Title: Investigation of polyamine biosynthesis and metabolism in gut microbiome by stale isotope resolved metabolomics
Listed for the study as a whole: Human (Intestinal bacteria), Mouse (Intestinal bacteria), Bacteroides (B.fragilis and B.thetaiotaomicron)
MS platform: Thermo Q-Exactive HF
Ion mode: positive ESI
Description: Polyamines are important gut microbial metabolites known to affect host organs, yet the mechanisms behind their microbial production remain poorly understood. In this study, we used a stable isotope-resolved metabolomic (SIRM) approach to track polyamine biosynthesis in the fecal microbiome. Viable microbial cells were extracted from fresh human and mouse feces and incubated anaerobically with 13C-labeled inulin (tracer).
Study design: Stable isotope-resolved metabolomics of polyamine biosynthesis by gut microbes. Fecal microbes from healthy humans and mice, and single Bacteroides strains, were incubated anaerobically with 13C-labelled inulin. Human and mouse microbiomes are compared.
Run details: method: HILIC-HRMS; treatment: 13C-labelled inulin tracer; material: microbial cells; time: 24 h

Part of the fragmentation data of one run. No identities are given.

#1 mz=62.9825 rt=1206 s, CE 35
59.272 : 3, 62.983 : 100

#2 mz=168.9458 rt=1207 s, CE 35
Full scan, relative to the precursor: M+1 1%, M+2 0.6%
62.983 : 3, 128.954 : 100

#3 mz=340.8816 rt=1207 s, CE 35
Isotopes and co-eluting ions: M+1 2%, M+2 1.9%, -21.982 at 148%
128.954 : 100, 234.918 : 7

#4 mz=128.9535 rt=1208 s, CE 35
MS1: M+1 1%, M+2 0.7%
62.983 : 25, 128.954 : 100

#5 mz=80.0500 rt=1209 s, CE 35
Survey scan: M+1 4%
53.039 : 2, 63.999 : 1, 80.050 : 100

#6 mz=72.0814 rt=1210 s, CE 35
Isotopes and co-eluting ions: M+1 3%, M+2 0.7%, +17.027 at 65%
55.055 : 1, 72.082 : 100

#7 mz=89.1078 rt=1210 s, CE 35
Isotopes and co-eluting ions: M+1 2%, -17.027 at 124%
72.082 : 100, 73.085 : 2

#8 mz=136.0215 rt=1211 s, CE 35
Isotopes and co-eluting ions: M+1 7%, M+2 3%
59.050 : 3, 81.071 : 1, 87.051 : 1, 93.070 : 4, 136.022 : 100

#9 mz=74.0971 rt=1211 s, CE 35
56.050 : 1, 57.046 : 1, 74.097 : 100

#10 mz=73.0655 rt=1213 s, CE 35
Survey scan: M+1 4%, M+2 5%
53.003 : 12, 55.019 : 4, 55.055 : 7, 56.965 : 3, 73.066 : 100

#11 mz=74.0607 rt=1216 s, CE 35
56.050 : 1, 74.061 : 100

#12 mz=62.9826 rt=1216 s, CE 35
56.006 : 1, 62.983 : 100

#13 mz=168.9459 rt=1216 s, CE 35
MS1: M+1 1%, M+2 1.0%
128.954 : 100

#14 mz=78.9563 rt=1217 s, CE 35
57.170 : 2, 61.012 : 28, 62.019 : 10, 63.999 : 100, 78.956 : 59

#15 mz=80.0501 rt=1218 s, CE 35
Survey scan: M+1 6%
53.040 : 2, 63.999 : 1, 80.050 : 100

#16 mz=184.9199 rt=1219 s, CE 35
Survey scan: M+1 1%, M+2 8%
128.954 : 15, 144.927 : 100

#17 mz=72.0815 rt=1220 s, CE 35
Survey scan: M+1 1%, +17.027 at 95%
55.019 : 1, 55.055 : 1, 72.082 : 100

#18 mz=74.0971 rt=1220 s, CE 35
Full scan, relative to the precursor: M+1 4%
73.065 : 3, 73.085 : 1, 74.061 : 100, 74.097 : 87

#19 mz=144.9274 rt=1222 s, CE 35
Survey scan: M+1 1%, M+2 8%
57.071 : 3, 71.050 : 4, 72.045 : 3, 72.082 : 5, 100.076 : 3, 121.967 : 2, 127.112 : 4, 144.927 : 100

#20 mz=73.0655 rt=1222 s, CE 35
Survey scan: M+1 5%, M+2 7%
53.003 : 7, 55.019 : 3, 55.055 : 6, 59.522 : 5, 73.065 : 100

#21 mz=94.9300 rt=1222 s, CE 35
67.055 : 2, 68.050 : 2, 71.030 : 2, 94.930 : 100

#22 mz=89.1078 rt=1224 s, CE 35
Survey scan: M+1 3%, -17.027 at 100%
72.045 : 3, 72.081 : 100, 73.085 : 2

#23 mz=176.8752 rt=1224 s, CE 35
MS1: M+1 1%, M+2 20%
88.022 : 1, 149.024 : 1, 176.875 : 100

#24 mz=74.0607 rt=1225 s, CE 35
57.902 : 1, 74.061 : 100

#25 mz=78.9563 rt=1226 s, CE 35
50.748 : 3, 51.368 : 3, 56.269 : 3, 59.200 : 2, 61.012 : 30, 62.019 : 4, 63.217 : 3, 63.999 : 94, 68.715 : 2, 78.956 : 100

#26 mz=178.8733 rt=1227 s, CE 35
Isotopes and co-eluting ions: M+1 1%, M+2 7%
59.050 : 5, 73.029 : 8, 80.098 : 1, 88.022 : 12, 133.102 : 1, 178.873 : 100

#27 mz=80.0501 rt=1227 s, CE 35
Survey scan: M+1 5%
53.039 : 2, 63.999 : 1, 80.050 : 100

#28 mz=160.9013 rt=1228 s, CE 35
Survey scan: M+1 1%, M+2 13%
70.066 : 7, 72.082 : 8, 73.085 : 1, 74.088 : 6, 75.091 : 1, 84.081 : 8, 85.085 : 1, 91.115 : 12, 92.118 : 1, 99.100 : 1, 160.901 : 100

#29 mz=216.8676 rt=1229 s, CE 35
111.044 : 3, 155.070 : 4, 160.901 : 100, 173.080 : 6, 176.875 : 61

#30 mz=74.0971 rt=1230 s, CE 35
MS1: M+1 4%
56.050 : 1, 74.097 : 100

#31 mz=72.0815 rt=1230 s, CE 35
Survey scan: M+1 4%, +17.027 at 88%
55.019 : 2, 55.055 : 1, 72.082 : 100

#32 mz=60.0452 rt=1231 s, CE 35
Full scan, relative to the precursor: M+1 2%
59.061 : 3, 60.045 : 100

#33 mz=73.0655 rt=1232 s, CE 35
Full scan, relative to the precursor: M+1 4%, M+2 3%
53.003 : 15, 55.055 : 6, 56.050 : 3, 62.479 : 2, 62.643 : 2, 73.066 : 100

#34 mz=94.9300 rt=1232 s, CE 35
53.969 : 2, 83.442 : 2, 94.930 : 100

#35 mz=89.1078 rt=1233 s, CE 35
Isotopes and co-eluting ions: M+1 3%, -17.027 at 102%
58.066 : 2, 72.045 : 3, 72.082 : 100, 73.085 : 2

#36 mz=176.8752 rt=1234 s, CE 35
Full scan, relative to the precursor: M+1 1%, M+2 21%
176.875 : 100

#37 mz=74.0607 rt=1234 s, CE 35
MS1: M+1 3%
53.003 : 1, 56.051 : 1, 72.045 : 1, 74.061 : 100

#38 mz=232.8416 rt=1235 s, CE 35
176.875 : 100

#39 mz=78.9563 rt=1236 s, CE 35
61.011 : 37, 62.019 : 6, 63.999 : 100, 71.599 : 4, 78.956 : 66

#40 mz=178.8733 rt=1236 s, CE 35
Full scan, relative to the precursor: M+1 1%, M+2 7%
59.050 : 3, 73.029 : 5, 88.022 : 9, 100.110 : 1, 178.873 : 100

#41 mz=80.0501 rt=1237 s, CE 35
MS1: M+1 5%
53.039 : 1, 63.999 : 1, 80.050 : 100

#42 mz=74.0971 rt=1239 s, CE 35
56.050 : 1, 74.097 : 100

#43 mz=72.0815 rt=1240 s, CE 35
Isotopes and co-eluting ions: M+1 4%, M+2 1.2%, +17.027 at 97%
55.019 : 1, 55.055 : 1, 72.082 : 100

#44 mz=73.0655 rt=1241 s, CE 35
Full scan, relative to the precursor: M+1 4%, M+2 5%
53.003 : 15, 55.055 : 3, 55.896 : 2, 58.986 : 2, 73.066 : 100

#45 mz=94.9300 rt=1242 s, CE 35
72.930 : 1, 94.930 : 100

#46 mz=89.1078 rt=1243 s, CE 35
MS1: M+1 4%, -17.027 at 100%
58.066 : 2, 72.045 : 3, 72.081 : 100, 73.085 : 2

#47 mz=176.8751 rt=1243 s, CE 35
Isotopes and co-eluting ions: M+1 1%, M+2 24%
176.875 : 100

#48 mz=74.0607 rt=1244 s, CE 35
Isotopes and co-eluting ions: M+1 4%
56.050 : 1, 74.061 : 100

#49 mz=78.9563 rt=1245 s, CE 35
61.011 : 29, 62.019 : 5, 62.991 : 4, 63.999 : 100, 78.956 : 42

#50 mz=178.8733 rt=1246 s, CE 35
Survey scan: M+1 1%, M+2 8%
52.903 : 2, 57.990 : 2, 59.050 : 11, 73.029 : 10, 88.022 : 15, 94.957 : 2, 178.873 : 100

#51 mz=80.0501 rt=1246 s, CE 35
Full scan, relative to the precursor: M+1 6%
53.040 : 2, 63.999 : 1, 80.050 : 100

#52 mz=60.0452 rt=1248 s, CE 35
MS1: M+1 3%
59.061 : 5, 60.045 : 100, 60.082 : 1

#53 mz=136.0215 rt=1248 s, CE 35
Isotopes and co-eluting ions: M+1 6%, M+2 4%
59.050 : 3, 81.070 : 2, 91.055 : 1, 93.070 : 3, 136.022 : 100

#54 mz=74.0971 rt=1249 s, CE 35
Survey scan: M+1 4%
56.050 : 1, 74.097 : 100

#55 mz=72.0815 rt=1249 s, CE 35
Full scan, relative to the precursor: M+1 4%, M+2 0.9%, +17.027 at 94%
55.019 : 2, 55.055 : 1, 72.082 : 100

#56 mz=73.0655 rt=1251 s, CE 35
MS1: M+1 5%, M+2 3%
53.003 : 14, 55.019 : 5, 55.055 : 4, 71.418 : 3, 73.066 : 100

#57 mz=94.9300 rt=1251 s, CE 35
59.945 : 2, 67.055 : 3, 94.930 : 100

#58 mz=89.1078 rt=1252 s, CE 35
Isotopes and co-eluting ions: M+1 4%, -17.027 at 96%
58.066 : 2, 72.045 : 2, 72.082 : 100, 73.085 : 2

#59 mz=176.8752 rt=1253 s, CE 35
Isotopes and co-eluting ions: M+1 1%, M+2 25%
60.083 : 1, 97.906 : 1, 142.969 : 1, 149.023 : 5, 176.875 : 100

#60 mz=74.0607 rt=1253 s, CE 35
67.016 : 1, 74.061 : 100

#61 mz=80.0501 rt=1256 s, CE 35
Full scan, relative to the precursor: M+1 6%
53.039 : 1, 63.999 : 1, 80.050 : 100

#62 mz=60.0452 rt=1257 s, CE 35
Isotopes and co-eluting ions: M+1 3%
59.061 : 4, 60.045 : 100, 60.082 : 1

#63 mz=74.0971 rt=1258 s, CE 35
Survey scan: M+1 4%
73.065 : 4, 73.085 : 1, 74.061 : 92, 74.097 : 100

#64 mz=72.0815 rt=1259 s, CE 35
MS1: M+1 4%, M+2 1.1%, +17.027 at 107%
55.019 : 1, 55.055 : 1, 72.082 : 100

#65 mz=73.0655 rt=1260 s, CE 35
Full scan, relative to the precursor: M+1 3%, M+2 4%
52.310 : 3, 53.003 : 13, 55.019 : 4, 55.055 : 5, 55.292 : 3, 59.522 : 3, 63.940 : 3, 67.398 : 3, 73.065 : 100

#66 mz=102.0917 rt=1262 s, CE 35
64.382 : 84, 69.820 : 98, 82.844 : 100, 99.193 : 87

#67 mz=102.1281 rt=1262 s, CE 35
56.003 : 81, 56.885 : 94, 57.143 : 87, 61.108 : 97, 65.295 : 100, 67.859 : 93, 72.788 : 86, 73.373 : 92, 85.404 : 96

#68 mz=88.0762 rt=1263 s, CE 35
55.045 : 91, 57.574 : 100

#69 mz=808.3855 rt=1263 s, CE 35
222.082 : 68, 356.834 : 75, 376.226 : 77, 462.255 : 100, 769.195 : 84

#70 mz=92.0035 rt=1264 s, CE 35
55.353 : 66, 72.977 : 89, 79.443 : 100

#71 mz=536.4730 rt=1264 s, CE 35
72.922 : 88, 153.097 : 89, 157.980 : 89, 276.097 : 86, 289.068 : 88, 349.080 : 100, 360.859 : 100, 366.448 : 93

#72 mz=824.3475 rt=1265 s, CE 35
58.001 : 71, 60.028 : 74, 155.179 : 84, 447.544 : 94, 452.946 : 81, 453.680 : 100, 489.858 : 93

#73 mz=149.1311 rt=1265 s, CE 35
51.821 : 80, 55.888 : 84, 63.148 : 94, 75.664 : 94, 91.089 : 98, 99.103 : 100, 133.171 : 94

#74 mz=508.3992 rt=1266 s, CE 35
52.424 : 82, 59.627 : 74, 65.399 : 81, 66.750 : 86, 70.681 : 80, 90.154 : 90, 93.241 : 83, 94.243 : 87, 226.856 : 100
